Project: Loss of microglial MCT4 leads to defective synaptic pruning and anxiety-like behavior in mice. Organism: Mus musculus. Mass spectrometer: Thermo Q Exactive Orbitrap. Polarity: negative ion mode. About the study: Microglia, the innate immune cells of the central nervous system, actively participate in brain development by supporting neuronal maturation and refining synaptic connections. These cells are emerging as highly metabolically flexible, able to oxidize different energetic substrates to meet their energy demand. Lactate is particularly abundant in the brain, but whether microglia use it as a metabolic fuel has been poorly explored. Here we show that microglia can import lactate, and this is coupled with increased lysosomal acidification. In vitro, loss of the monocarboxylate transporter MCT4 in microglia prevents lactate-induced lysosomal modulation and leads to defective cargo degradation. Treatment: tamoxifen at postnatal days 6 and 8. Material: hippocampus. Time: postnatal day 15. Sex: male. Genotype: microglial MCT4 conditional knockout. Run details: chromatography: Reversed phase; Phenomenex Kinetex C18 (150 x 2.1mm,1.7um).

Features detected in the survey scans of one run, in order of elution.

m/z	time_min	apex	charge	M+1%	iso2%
158.035	2.16	2.3e4	-	-	-
188.057	2.16	2.2e4	-	-	-
198.041	2.16	2.0e4	-	-	-
148.014	2.16	2.0e4	-	-	-
175.025	2.16	1.8e4	-	-	-
131.011	2.16	1.8e4	-	-	-
184.025	2.16	1.8e4	-	-	-
160.025	2.16	1.7e4	-	-	-
144.030	2.16	1.6e4	-	-	-
135.019	2.16	1.6e4	-	-	-
144.043	2.16	1.6e4	-	-	-
121.003	2.16	1.5e4	-	-	-
133.039	2.16	1.5e4	-	-	-
200.057	2.16	1.5e4	-	-	-
197.057	2.16	1.5e4	-	-	-
185.046	2.16	1.5e4	-	-	-
166.015	2.16	1.4e4	-	-	-
213.052	2.16	1.4e4	-	-	-
167.035	2.16	1.3e4	-	-	-
162.030	2.16	1.3e4	-	-	-
177.041	2.16	1.2e4	-	-	-
189.041	2.16	1.2e4	-	-	-
194.046	2.16	1.2e4	-	-	-
195.042	2.16	1.1e4	-	-	-
169.014	2.16	1.1e4	-	-	-
209.057	2.16	1.0e4	-	-	-
169.038	2.16	9.8e3	-	-	-
119.047	2.16	9.8e3	-	-	-
148.033	2.16	9.8e3	-	-	-
154.027	2.16	9.4e3	-	-	-
202.036	2.16	8.5e3	-	-	-
227.068	2.16	8.5e3	-	-	-
156.019	2.16	7.4e3	-	-	-
207.042	2.16	7.1e3	-	-	-
239.068	2.16	7.0e3	-	-	-
170.010	2.16	6.8e3	-	-	-
223.037	2.16	6.7e3	-	-	-
117.027	2.16	6.7e3	-	-	-
228.088	2.16	6.0e3	-	-	-
201.052	2.16	5.8e3	-	-	-
228.052	2.16	5.6e3	-	-	-
118.023	2.16	5.1e3	-	-	-
176.045	2.16	4.9e3	-	-	-
145.038	2.16	4.6e3	-	-	-
147.019	2.16	4.5e3	-	-	-
224.068	2.16	4.2e3	-	-	-
69.008	2.17	6.8e4	-	-	-
97.003	2.17	5.1e4	-	-	-
150.030	2.17	2.2e4	-	-	-
111.018	2.17	2.0e4	-	-	-
98.011	2.17	1.7e4	-	-	-
82.016	2.17	1.5e4	-	-	-
295.227	2.17	1.3e4	-	-	-
67.029	2.17	1.2e4	-	-	-
137.045	2.17	1.2e4	-	-	-
190.036	2.17	1.1e4	-	-	-
126.029	2.17	8.4e3	-	-	-
204.052	2.17	6.7e3	-	-	-
105.019	2.17	5.7e3	-	-	-
149.034	2.17	5.3e3	-	-	-
137.022	2.17	4.9e3	-	-	-
112.014	2.17	4.2e3	-	-	-
121.050	2.18	9.1e4	-	-	-
124.050	2.18	8.4e4	-	-	-
100.998	2.18	8.4e4	-	-	-
136.050	2.18	4.9e4	-	-	-
110.034	2.18	4.6e4	-	-	-
95.024	2.18	4.3e4	-	-	-
144.055	2.18	3.8e4	-	-	-
82.028	2.18	3.6e4	-	-	-
149.046	2.18	3.2e4	-	-	-
150.066	2.18	3.2e4	-	-	-
96.055	2.18	2.7e4	-	-	-
175.061	2.18	2.4e4	-	-	-
200.093	2.18	2.1e4	-	-	-
98.034	2.18	2.0e4	-	-	-
135.066	2.18	2.0e4	-	-	-
271.228	2.18	1.9e4	-	-	-
108.055	2.18	1.8e4	-	-	-
80.024	2.18	1.6e4	-	-	-
79.029	2.18	1.5e4	-	-	-
269.212	2.18	1.5e4	-	-	-
115.013	2.18	1.4e4	-	-	-
202.073	2.18	1.3e4	-	-	-
210.078	2.18	1.3e4	-	-	-
190.072	2.18	1.2e4	-	-	-
125.034	2.18	1.2e4	-	-	-
158.071	2.18	1.1e4	-	-	-
81.044	2.18	1.1e4	-	-	-
84.007	2.18	1.1e4	-	-	-
319.227	2.18	1.1e4	-	-	-
140.045	2.18	9.8e3	-	-	-
178.061	2.18	9.0e3	-	-	-
421.299	2.18	7.6e3	-	-	-
229.084	2.18	7.3e3	-	-	-
215.104	2.18	7.0e3	-	-	-
124.998	2.18	6.6e3	-	-	-
251.105	2.18	6.3e3	-	-	-
264.100	2.18	6.0e3	-	-	-
343.267	2.18	5.9e3	-	-	-
230.104	2.18	5.6e3	-	-	-
166.025	2.18	4.2e3	-	-	-
118.003	2.19	9.7e4	-	-	-
116.024	2.19	9.2e4	-	-	-
157.051	2.19	9.2e4	-	-	-
134.035	2.19	8.9e4	1	6	-
118.040	2.19	8.8e4	-	-	-
117.019	2.19	8.2e4	-	-	-
104.024	2.19	6.1e4	-	-	-
145.014	2.19	6.0e4	-	-	-
65.013	2.19	5.5e4	-	-	-
143.035	2.19	5.3e4	-	-	-
107.024	2.19	5.2e4	-	-	-
133.014	2.19	5.2e4	-	-	-
161.046	2.19	5.0e4	-	-	-
94.003	2.19	5.0e4	-	-	-
155.035	2.19	4.7e4	-	-	-
66.008	2.19	4.6e4	-	-	-
170.046	2.19	4.6e4	-	-	-
80.000	2.19	4.4e4	-	-	-
123.030	2.19	4.3e4	-	-	-
148.050	2.19	4.1e4	-	-	-
146.035	2.19	4.1e4	-	-	-
102.008	2.19	4.0e4	-	-	-
107.011	2.19	4.0e4	-	-	-
103.016	2.19	3.9e4	-	-	-
82.039	2.19	3.7e4	-	-	-
158.046	2.19	3.3e4	-	-	-
89.013	2.19	3.3e4	-	-	-
65.997	2.19	3.3e4	-	-	-
163.025	2.19	3.1e4	-	-	-
130.027	2.19	3.0e4	-	-	-
186.041	2.19	2.9e4	-	-	-
109.003	2.19	2.8e4	-	-	-
182.046	2.19	2.8e4	-	-	-
136.014	2.19	2.7e4	-	-	-
119.035	2.19	2.7e4	-	-	-
142.040	2.19	2.6e4	-	-	-
138.030	2.19	2.5e4	-	-	-
123.019	2.19	2.5e4	-	-	-
184.062	2.19	2.5e4	-	-	-
128.011	2.19	2.5e4	-	-	-
106.003	2.19	2.3e4	-	-	-
96.008	2.19	2.2e4	-	-	-
121.014	2.19	2.1e4	-	-	-
98.023	2.19	2.1e4	-	-	-
157.014	2.19	2.0e4	-	-	-
196.062	2.19	1.9e4	-	-	-
121.039	2.19	1.9e4	-	-	-
132.030	2.19	1.7e4	-	-	-
160.062	2.19	1.6e4	-	-	-
189.077	2.19	1.6e4	-	-	-
158.010	2.19	1.5e4	-	-	-
162.041	2.19	1.5e4	-	-	-
211.073	2.19	1.5e4	-	-	-
156.055	2.19	1.5e4	-	-	-
160.050	2.19	1.4e4	-	-	-
140.024	2.19	1.4e4	-	-	-
183.030	2.19	1.4e4	-	-	-
199.073	2.19	1.4e4	-	-	-
79.016	2.19	1.4e4	-	-	-
161.009	2.19	1.3e4	-	-	-
149.009	2.19	1.3e4	-	-	-
75.007	2.19	1.2e4	-	-	-
104.011	2.19	1.2e4	-	-	-
132.006	2.19	1.2e4	-	-	-
164.045	2.19	1.2e4	-	-	-
183.041	2.19	1.2e4	-	-	-
114.008	2.19	1.0e4	-	-	-
146.022	2.19	1.0e4	-	-	-
96.019	2.19	1.0e4	-	-	-
199.036	2.19	1.0e4	-	-	-
155.022	2.19	9.9e3	-	-	-
212.057	2.19	9.9e3	-	-	-
128.024	2.19	9.9e3	-	-	-
105.008	2.19	9.8e3	-	-	-
85.003	2.19	9.6e3	-	-	-
176.057	2.19	9.6e3	-	-	-
129.019	2.19	9.5e3	-	-	-
223.073	2.19	9.2e3	-	-	-
181.051	2.19	9.2e3	-	-	-
185.057	2.19	8.7e3	-	-	-
225.052	2.19	8.6e3	-	-	-
100.014	2.19	8.5e3	-	-	-
105.032	2.19	8.5e3	-	-	-
109.998	2.19	8.5e3	-	-	-
77.013	2.19	8.0e3	-	-	-
187.025	2.19	7.6e3	-	-	-
165.020	2.19	7.2e3	-	-	-
174.030	2.19	7.1e3	-	-	-
152.045	2.19	6.9e3	-	-	-
208.062	2.19	6.9e3	-	-	-
210.041	2.19	6.9e3	-	-	-
191.056	2.19	6.9e3	-	-	-
221.057	2.19	6.5e3	-	-	-
172.038	2.19	6.4e3	-	-	-
216.052	2.19	6.3e3	-	-	-
100.002	2.19	5.9e3	-	-	-
129.044	2.19	5.9e3	-	-	-
237.053	2.19	5.4e3	-	-	-
